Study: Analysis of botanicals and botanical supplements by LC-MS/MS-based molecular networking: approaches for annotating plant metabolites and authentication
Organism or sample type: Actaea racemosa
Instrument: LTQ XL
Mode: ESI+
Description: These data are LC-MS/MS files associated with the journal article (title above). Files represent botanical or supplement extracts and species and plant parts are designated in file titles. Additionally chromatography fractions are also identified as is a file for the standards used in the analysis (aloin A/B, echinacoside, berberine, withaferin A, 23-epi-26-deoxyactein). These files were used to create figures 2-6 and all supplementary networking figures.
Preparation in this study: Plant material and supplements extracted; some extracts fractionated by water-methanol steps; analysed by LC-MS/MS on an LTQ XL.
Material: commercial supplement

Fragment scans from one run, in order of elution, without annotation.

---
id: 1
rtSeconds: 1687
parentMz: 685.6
mz_array: [342.1,411.4,429.1,481.1,549.0,551.7,617.0,625.6,639.5,649.8,653.7,667.6,676.8,685.6]
intensity_array: [10,15,10,11,28,11,21,100,11,11,41,39,17,32]

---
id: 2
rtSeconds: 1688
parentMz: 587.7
mz_array: [199.3,229.1,315.6,327.1,437.1,451.2,509.7,529.6,530.7,555.7,556.5,569.6,578.4,587.6]
intensity_array: [9,16,14,12,9,14,12,19,14,39,12,23,12,100]

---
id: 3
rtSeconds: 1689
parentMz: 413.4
mz_array: [170.9,189.0,273.1,301.1,311.5,329.1,338.0,339.2,345.1,380.4,381.4,394.5,395.4,413.3]
intensity_array: [11,15,8,100,6,9,7,7,21,9,33,8,6,6]

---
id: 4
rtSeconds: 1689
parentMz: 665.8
mz_array: [353.4,409.4,410.4,491.5,552.2,553.5,596.9,608.2,609.5,633.6,634.8,647.3,648.2,656.7]
intensity_array: [18,16,8,9,22,51,12,28,100,15,11,9,8,9]

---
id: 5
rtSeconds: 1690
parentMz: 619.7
mz_array: [182.1,221.2,281.3,304.1,310.2,441.6,467.8,551.1,586.8,587.7,589.4,601.5,610.6,619.6]
intensity_array: [29,15,10,11,17,25,20,15,35,17,14,24,15,100]

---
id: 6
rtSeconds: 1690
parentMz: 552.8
mz_array: [239.1,240.1,297.4,298.5,299.6,313.2,338.8,493.4,520.6,521.3,534.9,535.7,543.2,552.8]
intensity_array: [25,12,18,13,11,100,16,38,15,21,14,12,68,53]

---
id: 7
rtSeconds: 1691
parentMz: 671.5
mz_array: [334.2,335.2,393.5,503.3,551.1,602.9,613.9,626.9,638.7,639.7,642.6,653.8,662.6,671.5]
intensity_array: [7,7,8,7,8,14,16,10,12,23,8,17,24,100]

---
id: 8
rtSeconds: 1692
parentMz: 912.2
mz_array: [771.1,797.7,811.9,838.0,850.7,851.9,853.9,854.9,867.6,869.9,879.8,894.0,894.9,902.3]
intensity_array: [16,41,28,24,19,83,100,70,16,14,26,86,53,13]

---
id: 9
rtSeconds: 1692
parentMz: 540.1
mz_array: [281.3,301.6,470.8,471.4,479.6,481.5,493.6,503.6,507.4,508.5,509.5,521.8,523.5,526.5]
intensity_array: [14,12,11,11,8,12,18,9,100,32,8,14,11,9]

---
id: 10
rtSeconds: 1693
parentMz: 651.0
mz_array: [331.6,447.3,462.7,477.5,492.8,505.6,515.0,583.0,601.8,618.1,618.7,619.7,633.5,635.7]
intensity_array: [40,39,39,25,42,45,100,94,30,25,33,82,40,32]

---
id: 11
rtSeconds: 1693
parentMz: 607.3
mz_array: [310.3,329.3,351.5,457.3,517.6,519.0,527.8,538.7,546.6,571.4,575.5,588.7,589.6,607.4]
intensity_array: [35,33,31,28,41,53,49,62,28,39,100,54,53,90]

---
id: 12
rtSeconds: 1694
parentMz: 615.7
mz_array: [178.9,179.8,195.0,263.0,279.2,363.2,364.3,479.1,531.5,532.6,547.0,583.4,597.6,615.4]
intensity_array: [79,10,24,11,26,49,23,11,100,24,10,23,13,14]

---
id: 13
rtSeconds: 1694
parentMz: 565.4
mz_array: [281.3,282.3,299.3,309.3,310.3,327.4,533.4,547.5,548.4,565.6]
intensity_array: [91,39,19,100,46,24,2,17,2,2]

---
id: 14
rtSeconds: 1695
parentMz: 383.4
mz_array: [253.2,269.2,280.1,295.2,301.5,315.2,319.1,323.3,325.0,327.2,328.2,351.3,365.2,383.1]
intensity_array: [12,10,12,10,18,53,9,12,14,10,10,100,15,18]

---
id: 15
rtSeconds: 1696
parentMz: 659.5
mz_array: [311.4,335.5,353.6,429.5,514.3,591.4,599.8,601.5,626.4,627.6,640.6,641.7,645.3,659.6]
intensity_array: [18,9,10,8,10,100,16,22,18,24,9,24,8,15]

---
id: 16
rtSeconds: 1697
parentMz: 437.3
mz_array: [301.2,362.3,369.2,377.4,405.5,419.2,437.4]
intensity_array: [38,4,100,4,10,4,28]

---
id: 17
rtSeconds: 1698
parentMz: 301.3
mz_array: [156.8,188.6,224.9,233.0,237.3,240.2,243.2,245.1,253.8,255.0,269.1,270.2,282.3,283.3]
intensity_array: [3,4,8,8,5,100,4,23,6,8,23,3,16,19]

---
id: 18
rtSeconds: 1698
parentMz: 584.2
mz_array: [303.9,311.5,336.6,379.3,447.2,448.2,481.9,523.4,525.6,551.4,552.5,568.5,577.7,584.4]
intensity_array: [35,27,30,31,39,28,28,31,32,100,50,29,29,89]

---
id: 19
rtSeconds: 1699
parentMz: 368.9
mz_array: [301.3,337.2]
intensity_array: [100,15]

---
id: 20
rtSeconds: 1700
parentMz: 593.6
mz_array: [279.2,309.5,336.3,379.7,469.4,535.4,557.5,560.6,561.5,563.7,574.4,575.5,584.7,593.6]
intensity_array: [54,77,38,93,43,50,53,86,100,57,49,73,48,98]

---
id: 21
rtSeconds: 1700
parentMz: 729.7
mz_array: [429.9,650.7,655.6,667.9,669.7,670.8,671.9,683.7,684.6,697.7,710.8,711.7,720.8,729.7]
intensity_array: [13,13,13,15,100,45,55,18,13,41,14,53,15,28]

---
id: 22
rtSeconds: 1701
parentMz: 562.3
mz_array: [281.5,335.5,442.5,501.6,503.5,525.6,529.4,530.4,543.4,544.5,546.7,547.3,552.7,562.6]
intensity_array: [11,12,10,21,20,14,100,11,22,18,20,8,29,12]

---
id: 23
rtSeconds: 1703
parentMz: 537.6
mz_array: [281.3,282.4,283.4,299.5,391.5,393.4,449.0,477.5,486.0,505.5,506.4,515.5,519.7,529.5]
intensity_array: [100,43,11,22,11,14,19,14,11,44,13,12,23,14]

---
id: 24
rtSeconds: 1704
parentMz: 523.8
mz_array: [270.3,271.4,294.5,298.3,299.5,455.2,463.4,477.4,480.4,491.5,505.4,506.5,515.5,523.6]
intensity_array: [23,9,6,31,16,9,19,7,9,39,12,11,6,100]

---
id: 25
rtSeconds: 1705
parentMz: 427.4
mz_array: [185.0,301.3,302.0,315.1,324.3,329.3,352.2,369.3,394.2,395.3,396.6,408.4,409.3,427.4]
intensity_array: [14,44,12,26,30,11,9,22,17,57,8,8,10,100]

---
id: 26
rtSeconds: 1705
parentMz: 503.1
mz_array: [281.1,361.3,400.3,415.2,429.3,439.5,440.4,443.2,445.5,470.3,471.5,484.4,485.6,503.4]
intensity_array: [25,9,9,18,12,23,15,10,12,11,100,9,24,15]

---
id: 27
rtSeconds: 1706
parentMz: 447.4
mz_array: [279.2,301.3,363.4,364.4,373.4,379.0,385.3,389.4,411.3,415.2,429.4,430.3,431.2,447.4]
intensity_array: [19,6,100,9,6,16,6,19,51,19,31,7,11,6]

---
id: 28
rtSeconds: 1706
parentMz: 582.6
mz_array: [240.5,301.3,302.3,303.2,485.2,505.2,525.5,541.3,549.6,554.1,565.4,573.0,573.9,582.9]
intensity_array: [34,70,100,67,34,38,72,52,61,43,60,76,39,41]

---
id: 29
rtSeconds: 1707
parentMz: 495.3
mz_array: [270.4,327.3,328.4,350.3,427.0,435.2,437.5,439.3,449.3,462.5,463.5,477.3,486.0,495.4]
intensity_array: [27,6,7,10,9,10,19,23,7,14,100,7,12,22]

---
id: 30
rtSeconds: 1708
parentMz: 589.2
mz_array: [218.3,264.4,283.2,310.6,311.3,353.2,419.5,531.7,544.9,556.5,557.4,570.8,571.6,588.8]
intensity_array: [8,7,8,12,31,11,7,8,7,13,11,27,15,100]

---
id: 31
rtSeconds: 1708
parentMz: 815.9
mz_array: [521.2,587.6,659.9,713.6,727.8,729.6,753.7,754.7,755.9,757.2,757.9,784.0,798.0,816.3]
intensity_array: [16,23,16,18,20,16,18,20,100,40,35,39,34,23]

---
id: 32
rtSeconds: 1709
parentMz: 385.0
mz_array: [213.2,283.3,298.5,301.1,317.4,324.4,340.1,351.2,352.6,353.4,354.3,364.0,367.1,370.0]
intensity_array: [8,8,10,9,42,35,10,8,32,100,8,16,27,8]

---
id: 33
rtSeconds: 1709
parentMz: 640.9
mz_array: [279.6,283.3,353.4,388.5,462.5,464.4,465.5,494.5,495.5,584.8,608.6,609.5,623.4,640.6]
intensity_array: [3,5,3,6,3,7,8,12,4,3,100,38,3,17]

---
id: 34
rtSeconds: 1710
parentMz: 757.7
mz_array: [487.4,669.6,683.8,689.2,697.8,698.7,699.8,711.9,725.3,725.9,738.9,739.9,748.5,757.8]
intensity_array: [17,20,26,29,100,96,85,19,20,42,44,60,24,24]

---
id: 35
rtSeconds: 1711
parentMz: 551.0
mz_array: [165.2,221.2,239.1,295.3,298.4,299.4,313.3,491.6,518.7,521.9,532.5,533.5,542.2,550.8]
intensity_array: [7,13,100,9,42,13,9,6,9,6,6,6,12,31]

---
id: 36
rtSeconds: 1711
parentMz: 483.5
mz_array: [188.6,329.3,330.3,343.3,344.3,352.9,355.3,399.2,408.8,415.2,451.3,464.5,465.3,483.3]
intensity_array: [8,100,11,55,16,9,8,9,7,9,49,14,18,8]

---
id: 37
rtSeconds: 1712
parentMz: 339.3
mz_array: [177.0,209.1,224.9,237.0,251.1,267.4,271.0,278.7,281.1,295.7,303.3,307.1,321.2,322.1]
intensity_array: [14,12,18,16,35,13,18,20,46,23,24,100,85,19]

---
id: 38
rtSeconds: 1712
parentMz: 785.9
mz_array: [532.6,533.6,669.8,685.7,711.9,725.8,727.0,727.9,728.7,753.8,754.7,767.3,767.9,785.7]
intensity_array: [10,16,22,12,11,100,31,41,16,18,10,18,36,19]

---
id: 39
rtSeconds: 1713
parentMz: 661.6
mz_array: [412.7,485.5,592.5,593.3,599.5,602.8,625.6,628.7,629.7,642.8,643.7,644.6,645.9,661.7]
intensity_array: [24,20,17,24,30,25,85,27,17,100,41,15,13,39]

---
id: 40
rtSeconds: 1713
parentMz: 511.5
mz_array: [167.0,199.1,255.0,313.3,423.2,443.2,451.1,453.4,478.4,479.4,480.4,492.6,493.3,494.3]
intensity_array: [47,45,12,17,10,24,18,12,22,100,35,15,26,14]

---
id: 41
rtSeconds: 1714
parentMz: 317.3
mz_array: [106.9,186.3,191.0,229.4,242.9,255.3,259.2,260.1,275.3,285.0,289.1,299.2,305.7,317.4]
intensity_array: [45,22,17,15,14,20,20,15,24,51,21,100,21,18]

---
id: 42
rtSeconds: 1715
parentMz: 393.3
mz_array: [265.2,281.2,290.3,309.1,311.2,325.1,333.4,335.4,349.5,352.3,360.3,361.3,375.2,393.3]
intensity_array: [8,12,10,7,8,7,14,18,7,6,12,14,20,100]

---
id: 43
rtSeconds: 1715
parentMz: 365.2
mz_array: [185.1,203.0,213.3,245.2,262.3,303.3,305.2,306.3,307.3,319.3,332.3,333.3,346.4,347.3]
intensity_array: [35,100,6,7,35,8,29,18,47,10,10,24,6,27]

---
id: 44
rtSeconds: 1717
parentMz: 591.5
mz_array: [193.1,310.7,313.3,335.4,465.7,516.4,531.5,533.6,555.7,558.4,559.4,569.8,573.4,574.3]
intensity_array: [19,23,21,70,24,27,31,33,33,23,48,23,100,36]

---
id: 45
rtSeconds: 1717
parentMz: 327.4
mz_array: [132.9,171.0,179.3,186.0,213.2,215.0,259.1,265.1,269.3,281.8,295.1,309.2,310.5,327.3]
intensity_array: [27,26,44,100,38,42,27,26,26,43,93,55,36,36]

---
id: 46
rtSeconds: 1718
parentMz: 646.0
mz_array: [273.0,312.5,389.2,469.5,488.8,517.5,575.1,587.5,588.8,590.9,595.3,609.6,613.6,627.4]
intensity_array: [16,27,16,23,32,13,15,28,23,27,13,39,100,23]

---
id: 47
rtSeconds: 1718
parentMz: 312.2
mz_array: [92.9,142.9,144.8,228.1,232.1,253.1,254.1,256.2,265.5,279.2,280.2,281.0,294.1,312.5]
intensity_array: [18,100,20,13,13,14,17,24,13,51,51,38,23,18]

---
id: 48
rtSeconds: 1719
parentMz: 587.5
mz_array: [207.0,331.3,413.8,451.2,475.3,484.8,527.5,554.5,555.6,556.7,557.3,559.5,569.5,587.4]
intensity_array: [17,23,20,20,17,17,17,21,58,14,13,19,40,100]

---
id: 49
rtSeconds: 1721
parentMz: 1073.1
mz_array: [741.9,901.1,916.9,934.1,977.7,989.0,996.3,1012.1,1014.0,1026.0,1040.0,1054.5,1056.9,1073.2]
intensity_array: [45,59,81,60,50,97,44,49,100,66,50,47,56,69]

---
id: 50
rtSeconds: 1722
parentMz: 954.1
mz_array: [850.5,866.0,880.0,886.2,893.9,896.0,897.0,907.9,911.1,922.1,926.1,936.0,937.1,953.9]
intensity_array: [17,12,18,11,77,86,21,16,15,13,12,100,49,39]

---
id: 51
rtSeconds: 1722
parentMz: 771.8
mz_array: [559.4,646.8,685.4,697.7,703.0,711.6,712.7,713.8,727.8,739.7,742.9,753.2,753.9,771.6]
intensity_array: [20,15,20,17,18,100,79,83,43,42,12,47,54,57]

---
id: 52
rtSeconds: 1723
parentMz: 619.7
mz_array: [295.0,300.3,345.0,475.5,489.6,493.3,501.7,534.5,545.7,551.1,559.6,561.1,587.6,619.8]
intensity_array: [18,24,23,18,18,17,17,35,19,29,29,35,28,100]

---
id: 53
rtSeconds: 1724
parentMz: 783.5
mz_array: [531.5,601.4,647.0,715.0,723.7,724.7,725.9,751.8,752.7,764.7,765.9,767.6,774.7,783.2]
intensity_array: [16,9,25,20,11,10,100,14,12,16,28,9,10,22]

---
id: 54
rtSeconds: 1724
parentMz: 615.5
mz_array: [176.9,178.9,180.1,195.0,263.0,279.1,363.2,364.3,478.9,531.5,532.5,546.9,583.4,597.7]
intensity_array: [8,61,6,19,16,25,72,5,10,100,11,19,13,8]

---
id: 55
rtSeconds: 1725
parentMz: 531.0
mz_array: [278.1,395.0,447.1,462.2,463.3,467.3,470.5,473.4,498.4,499.5,512.7,513.6,515.6,530.8]
intensity_array: [17,9,10,9,100,10,10,10,20,15,19,20,9,18]

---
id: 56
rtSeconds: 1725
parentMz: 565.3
mz_array: [281.3,282.4,299.3,309.4,310.4,327.5,428.9,505.3,547.5,565.4]
intensity_array: [92,40,26,100,35,29,2,3,18,3]

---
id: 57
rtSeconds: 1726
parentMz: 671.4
mz_array: [221.1,270.7,310.0,407.5,493.3,503.4,535.2,602.6,613.7,638.6,639.6,652.8,653.9,671.6]
intensity_array: [13,11,9,25,9,23,23,9,23,33,20,17,27,100]

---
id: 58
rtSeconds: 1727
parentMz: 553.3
mz_array: [239.1,240.2,279.7,298.6,300.3,313.3,336.7,484.4,492.4,493.5,520.4,523.3,535.5,553.5]
intensity_array: [18,12,19,15,15,100,23,15,13,33,13,11,46,38]

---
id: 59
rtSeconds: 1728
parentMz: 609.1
mz_array: [231.0,271.9,310.3,371.3,429.5,485.5,540.6,546.6,577.6,590.8,591.6,599.4,601.2,601.9]
intensity_array: [43,36,55,76,61,50,40,35,42,46,100,40,51,45]

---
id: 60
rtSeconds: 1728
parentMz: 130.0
mz_array: [57.1,73.9,97.7,99.8,101.9,130.2]
intensity_array: [8,48,4,100,17,65]

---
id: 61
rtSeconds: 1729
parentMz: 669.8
mz_array: [283.3,311.3,451.3,465.1,514.5,600.9,601.7,625.5,637.5,638.6,654.0,658.3,660.0,669.7]
intensity_array: [34,19,17,14,13,35,15,14,100,33,17,11,17,28]

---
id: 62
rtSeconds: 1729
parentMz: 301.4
mz_array: [104.1,170.9,189.1,213.8,232.9,240.2,242.8,245.1,255.0,265.3,269.1,272.9,283.1,301.2]
intensity_array: [6,9,6,14,24,100,10,8,24,8,32,5,18,6]

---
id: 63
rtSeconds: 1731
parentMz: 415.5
mz_array: [171.0,171.9,189.0,189.9,190.9,199.1,282.4,301.3,302.1,303.2,327.0,383.0,396.7,397.6]
intensity_array: [9,6,4,5,6,4,17,19,69,100,5,9,6,5]

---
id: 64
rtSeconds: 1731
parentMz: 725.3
mz_array: [372.4,453.3,464.6,589.0,599.7,657.2,659.3,667.9,692.8,693.7,706.5,707.7,708.4,717.0]
intensity_array: [18,23,34,53,33,100,37,29,29,41,25,28,31,33]

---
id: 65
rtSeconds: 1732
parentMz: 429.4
mz_array: [301.2,302.2,303.4,309.3,316.2,317.2,341.1,361.3,369.2,387.5,396.3,397.4,410.8,429.4]
intensity_array: [64,14,20,44,15,47,100,18,18,62,27,76,21,76]

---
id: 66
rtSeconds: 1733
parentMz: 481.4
mz_array: [345.1,367.8,393.0,407.5,413.2,421.3,423.4,443.5,448.5,449.4,463.5,464.6,472.3,481.4]
intensity_array: [3,3,4,3,100,4,5,4,4,14,6,3,6,49]

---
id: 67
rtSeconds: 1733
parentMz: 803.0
mz_array: [283.5,611.8,642.6,666.5,672.8,733.8,742.9,744.6,745.8,770.9,783.8,784.7,785.8,803.3]
intensity_array: [26,26,23,29,18,19,100,29,18,23,17,79,31,72]

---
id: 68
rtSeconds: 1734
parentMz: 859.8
mz_array: [413.4,469.5,627.0,723.1,745.8,772.0,773.9,799.1,799.9,801.9,827.7,841.1,842.0,859.4]
intensity_array: [52,100,6,5,5,9,7,12,12,17,8,13,7,6]

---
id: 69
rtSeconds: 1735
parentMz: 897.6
mz_array: [761.0,781.8,808.4,823.9,828.6,836.8,838.0,839.1,839.9,854.0,858.7,861.6,879.0,880.1]
intensity_array: [17,27,19,30,20,31,100,31,93,30,24,19,55,76]

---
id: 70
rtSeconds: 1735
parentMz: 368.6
mz_array: [191.2,232.8,273.2,281.3,301.3,309.1,311.2,324.4,327.5,336.2,337.3,340.1,351.2,368.5]
intensity_array: [5,6,5,6,62,10,17,12,20,6,87,5,14,100]

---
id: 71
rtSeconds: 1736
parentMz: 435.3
mz_array: [291.4,299.3,363.9,366.5,367.2,375.3,376.8,377.5,399.5,402.4,403.3,417.5,419.2,435.1]
intensity_array: [33,28,22,22,43,35,40,45,34,31,100,54,39,74]

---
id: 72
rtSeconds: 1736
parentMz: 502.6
mz_array: [331.2,358.2,429.1,434.9,456.0,462.1,466.6,469.6,470.4,471.4,473.0,484.7,485.5,502.5]
intensity_array: [17,26,31,28,25,22,19,44,87,100,16,17,21,25]

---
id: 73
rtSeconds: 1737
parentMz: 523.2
mz_array: [236.2,270.3,271.4,298.4,304.9,339.0,449.6,454.1,455.2,490.6,491.5,505.5,513.8,523.5]
intensity_array: [11,54,9,100,13,17,8,8,47,15,31,20,15,24]

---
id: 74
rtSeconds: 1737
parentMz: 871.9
mz_array: [586.7,589.4,769.9,770.9,781.4,794.4,810.0,810.9,811.8,812.8,813.8,839.9,853.0,853.8]
intensity_array: [19,23,19,19,25,16,25,30,100,61,23,14,67,27]

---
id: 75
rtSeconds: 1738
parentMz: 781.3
mz_array: [563.6,581.7,644.9,693.5,723.2,723.9,725.4,735.9,740.6,748.7,763.0,764.0,765.8,781.4]
intensity_array: [31,20,42,22,26,43,24,19,20,23,33,37,34,100]

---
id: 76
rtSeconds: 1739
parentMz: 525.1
mz_array: [199.1,213.3,258.3,286.4,302.3,357.1,371.3,456.6,467.7,489.3,492.5,493.5,507.2,508.5]
intensity_array: [26,12,26,18,15,17,19,25,19,12,31,73,100,28]

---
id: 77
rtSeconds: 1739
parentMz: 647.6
mz_array: [457.1,513.4,519.1,578.2,579.3,588.7,589.6,599.3,613.3,615.5,616.8,629.0,629.9,647.5]
intensity_array: [19,20,22,23,50,19,40,29,19,42,25,29,50,100]

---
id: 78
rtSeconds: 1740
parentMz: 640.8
mz_array: [283.3,387.3,405.0,406.1,413.4,465.4,573.0,580.4,607.9,608.7,609.7,611.8,631.3,640.5]
intensity_array: [11,35,19,6,39,52,17,6,7,11,17,11,10,100]

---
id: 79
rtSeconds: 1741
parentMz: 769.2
mz_array: [485.4,561.1,632.3,633.0,669.6,707.6,709.4,710.1,711.9,713.7,725.9,726.6,737.6,751.7]
intensity_array: [7,7,6,12,6,8,10,7,100,6,9,6,8,14]

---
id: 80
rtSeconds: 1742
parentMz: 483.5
mz_array: [281.2,329.3,339.1,343.3,347.1,409.1,414.8,437.9,444.7,451.3,452.5,465.4,474.4,483.4]
intensity_array: [13,100,10,57,14,10,18,9,9,71,25,27,9,16]

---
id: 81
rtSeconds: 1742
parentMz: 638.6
mz_array: [233.0,242.7,271.9,311.3,371.3,429.4,477.6,487.4,503.3,552.0,591.8,595.4,607.5,621.4]
intensity_array: [38,44,44,40,45,52,38,100,37,45,36,42,37,44]

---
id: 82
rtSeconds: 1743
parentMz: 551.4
mz_array: [211.1,239.1,265.1,267.2,298.4,370.1,414.7,422.4,483.0,491.4,518.4,519.3,532.8,551.5]
intensity_array: [37,33,12,22,100,23,13,17,15,23,14,24,14,34]

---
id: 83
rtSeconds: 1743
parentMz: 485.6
mz_array: [329.3,345.1,346.1,417.0,422.7,427.3,433.0,440.9,453.3,454.3,467.5,470.5,476.5,485.6]
intensity_array: [37,5,9,7,10,22,5,8,47,5,14,7,7,100]

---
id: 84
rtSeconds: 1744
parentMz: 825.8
mz_array: [543.6,569.5,681.6,725.9,757.1,758.9,765.8,767.8,791.0,793.7,794.6,807.0,807.9,826.0]
intensity_array: [8,80,9,11,13,17,13,100,8,9,7,8,17,16]

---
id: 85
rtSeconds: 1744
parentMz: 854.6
mz_array: [718.1,726.6,753.9,765.7,793.1,794.0,794.9,795.9,796.9,821.8,824.2,835.9,837.0,854.6]
intensity_array: [15,13,13,29,16,29,15,100,69,21,25,58,42,77]

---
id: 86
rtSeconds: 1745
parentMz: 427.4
mz_array: [185.1,294.9,301.4,315.3,324.4,329.3,359.2,367.4,394.3,395.3,398.7,408.5,409.6,427.3]
intensity_array: [31,13,95,41,100,10,55,10,25,61,12,13,21,12]

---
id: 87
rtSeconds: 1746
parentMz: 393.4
mz_array: [281.3,282.2,290.3,305.1,309.3,311.3,325.2,333.3,335.2,347.3,349.4,361.3,375.3,393.3]
intensity_array: [35,6,17,9,8,7,10,9,28,8,6,16,5,100]

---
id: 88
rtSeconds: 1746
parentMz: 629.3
mz_array: [305.4,311.1,329.3,422.7,467.6,485.4,493.3,516.6,561.2,571.3,587.2,596.5,597.6,611.2]
intensity_array: [28,27,57,75,34,29,28,55,61,38,63,51,88,100]

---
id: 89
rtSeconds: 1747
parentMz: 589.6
mz_array: [263.1,348.3,350.4,435.9,453.1,479.3,505.0,521.1,521.9,527.7,531.5,557.4,571.8,589.5]
intensity_array: [23,35,35,54,74,28,31,63,27,38,24,45,100,65]

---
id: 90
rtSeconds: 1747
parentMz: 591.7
mz_array: [309.2,313.2,335.3,455.3,461.6,505.6,531.9,533.6,548.6,559.6,566.4,574.6,582.1,591.7]
intensity_array: [6,100,70,7,3,4,5,4,4,11,4,6,4,6]

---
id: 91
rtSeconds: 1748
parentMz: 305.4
mz_array: [91.0,212.2,213.4,237.6,244.9,247.7,259.1,269.4,273.1,277.3,287.2,288.2,291.0,305.1]
intensity_array: [16,42,55,18,29,18,37,24,100,14,58,13,14,92]
